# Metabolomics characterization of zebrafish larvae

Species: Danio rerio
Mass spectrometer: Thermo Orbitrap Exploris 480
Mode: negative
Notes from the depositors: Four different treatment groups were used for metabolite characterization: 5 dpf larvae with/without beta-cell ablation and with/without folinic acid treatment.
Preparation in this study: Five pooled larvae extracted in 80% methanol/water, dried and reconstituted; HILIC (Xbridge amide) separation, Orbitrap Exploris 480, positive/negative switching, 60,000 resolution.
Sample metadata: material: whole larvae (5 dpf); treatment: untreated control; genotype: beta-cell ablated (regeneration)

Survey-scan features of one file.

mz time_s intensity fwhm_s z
138.020 138 2.4e5 4 -
315.012 138 1.7e5 5 -
220.088 138 1.5e5 5 -
299.223 138 9.0e4 7 -
152.035 138 7.5e4 3 -
124.984 138 6.9e4 4 -
302.088 138 6.6e4 4 -
219.103 138 6.0e4 5 -
173.495 139 4.5e5 4 -
554.203 139 1.3e5 6 1
206.155 139 1.1e5 4 -
248.166 139 1.0e5 6 -
268.040 139 8.9e4 5 -
754.604 139 6.4e4 11 -
347.996 140 5.0e5 5 -
756.611 140 4.9e5 10 -
403.234 140 4.1e5 9 -
332.038 140 4.1e5 5 -
311.187 140 3.5e5 11 -
253.087 140 2.7e5 7 -
209.118 140 1.7e5 6 -
448.174 140 1.6e5 4 -
221.118 140 1.4e5 4 -
504.308 140 1.3e5 6 -
466.229 140 1.1e5 5 -
251.071 140 1.0e5 4 -
415.234 140 9.3e4 10 -
313.166 140 9.1e4 13 -
315.254 140 9.0e4 5 -
373.045 140 8.4e4 7 -
340.099 140 8.3e4 5 -
149.024 140 7.1e4 7 -
196.134 140 6.4e4 3 -
205.160 140 5.9e4 7 -
379.118 140 5.9e4 3 -
380.211 140 5.7e4 10 -
209.155 140 5.5e5 7 1
241.145 140 4.9e5 8 1
169.087 140 3.3e5 7 -
852.482 140 2.9e5 7 1
428.184 140 2.7e5 5 1
316.122 140 2.0e5 5 -
199.134 140 2.0e5 12 -
755.607 140 2.0e5 10 -
390.222 140 2.0e5 8 -
243.197 140 1.4e5 5 -
452.214 140 1.2e5 6 -
97.612 140 1.2e5 7 -
431.183 140 9.5e4 5 -
161.022 140 6.0e4 8 -
475.234 140 5.7e4 5 -
483.273 140 5.4e4 3 -
757.614 141 5.8e5 10 -
336.149 141 1.3e5 7 -
158.994 141 1.2e5 6 -
155.071 141 1.1e5 9 -
719.466 141 1.1e5 16 -
226.145 141 8.4e4 5 -
97.724 141 6.9e4 6 -
199.098 141 6.2e4 10 -
190.949 141 5.8e4 5 -
249.088 142 3.5e5 5 1
263.023 142 2.3e5 5 -
182.046 142 1.9e5 6 -
231.008 142 1.6e5 11 -
280.122 142 7.7e4 7 -
188.952 142 7.5e4 8 -
444.188 142 5.7e5 5 1
192.067 142 3.3e5 5 -
328.043 142 2.9e5 5 -
300.055 142 2.3e5 5 -
252.088 142 1.1e5 6 -
162.056 142 8.6e4 5 -
247.544 142 7.6e4 5 -
332.117 142 7.5e4 5 -
243.087 142 7.3e4 8 -
493.214 142 6.7e4 5 -
160.043 142 5.8e4 5 -
202.066 142 5.6e4 6 -
220.065 143 3.8e5 8 -
216.031 143 2.4e5 5 -
854.494 143 1.1e5 7 -
401.218 143 9.2e4 9 -
156.060 143 5.9e4 3 -
784.635 143 5.7e4 16 -
268.155 143 5.3e4 8 -
180.067 144 4.0e5 4 1
444.276 144 8.3e4 7 -
249.023 144 7.9e4 4 -
173.025 144 7.8e4 4 -
151.040 144 6.0e5 14 1
215.020 144 4.4e5 72 -
144.046 144 3.9e5 5 -
209.554 144 3.3e5 5 -
285.207 144 3.0e5 8 1
306.138 144 2.8e5 7 1
255.160 144 2.5e5 10 1
241.039 144 2.4e5 4 -
503.208 144 2.1e5 7 1
397.187 144 1.4e5 5 -
178.051 144 1.4e5 7 -
187.134 144 1.2e5 5 -
417.229 144 1.0e5 7 -
400.144 144 9.9e4 5 -
378.196 144 9.7e4 10 -
253.075 144 9.5e4 6 -
240.045 144 6.6e4 4 -
146.908 144 6.5e4 5 -
229.181 144 6.4e4 7 -
221.028 144 6.3e4 3 -
420.116 144 5.8e4 4 -
285.134 144 5.5e4 16 -
85.004 145 5.2e5 10 -
164.035 145 7.9e4 6 -
150.002 146 1.3e5 6 -
308.154 146 5.8e5 7 1
154.991 146 2.6e5 4 -
318.022 146 2.3e5 5 -
354.059 146 9.1e4 4 -
313.011 146 8.8e4 5 -
327.959 146 6.4e4 5 -
223.077 146 6.3e4 4 -
375.202 147 5.7e5 6 1
127.001 147 5.1e5 6 -
227.093 147 4.4e5 5 -
269.249 147 2.3e5 21 1
425.182 147 2.1e5 5 -
133.992 147 1.8e5 6 -
281.060 147 1.6e5 5 -
206.155 147 1.4e5 4 -
489.192 147 1.4e5 3 -
387.203 147 1.3e5 7 -
422.076 147 1.3e5 4 -
395.208 147 1.1e5 5 -
830.498 147 1.1e5 5 1
156.988 147 1.0e5 5 -
201.113 147 8.9e4 4 -
334.133 147 8.7e4 9 -
307.264 147 8.5e4 20 -
209.082 147 7.0e4 5 -
311.071 148 3.3e5 4 -
362.164 148 1.6e5 5 -
281.097 148 1.6e5 5 -
279.042 148 1.3e5 3 -
409.236 148 6.3e4 5 -
521.218 148 6.3e4 6 -
214.029 148 4.9e5 6 -
407.274 148 2.1e5 6 1
129.092 148 9.7e4 4 -
270.208 148 7.2e4 3 -
498.290 149 1.9e5 5 1
92.051 149 1.8e5 5 -
250.959 149 1.3e5 5 -
272.060 149 1.1e5 7 -
433.289 149 1.0e5 7 -
165.023 149 6.3e4 18 -
152.030 150 4.3e5 6 -
152.033 150 4.0e5 7 -
189.007 150 3.2e5 5 -
780.482 150 1.5e5 5 -
363.992 150 1.4e5 5 -
505.187 150 1.4e5 7 -
163.986 150 8.6e4 7 -
343.212 150 8.2e4 6 -
365.164 150 7.4e4 6 -
188.014 150 7.3e4 7 -
149.061 150 5.7e4 3 -
211.055 150 1.3e5 5 -
373.187 150 7.5e4 8 -
96.960 150 6.6e4 6 -
118.043 151 1.6e5 7 -
215.165 151 9.9e4 7 -
435.305 152 4.3e5 7 1
211.098 152 3.9e5 4 -
172.958 152 3.7e5 3 -
271.192 152 3.2e5 4 -
255.081 152 2.4e5 8 -
194.906 152 2.4e5 3 -
151.044 152 2.3e5 6 -
168.103 152 2.2e5 4 -
154.033 152 2.2e5 7 -
173.118 152 1.8e5 5 -
771.630 152 1.8e5 7 -
302.071 152 1.8e5 5 -
117.040 152 1.5e5 4 -
405.178 152 1.4e5 3 -
288.128 152 1.2e5 3 -
360.149 152 1.2e5 6 -
198.034 152 1.1e5 5 -
425.167 152 1.1e5 4 -
306.102 152 9.9e4 3 -
259.155 152 8.1e4 5 -
117.053 152 8.1e4 5 -
230.983 152 7.8e4 5 -
297.243 152 7.5e4 3 -
167.108 152 6.5e4 3 -
284.035 152 5.7e4 10 -
118.016 152 5.5e4 9 -
116.929 152 5.4e5 14 -
808.509 152 5.1e5 12 -
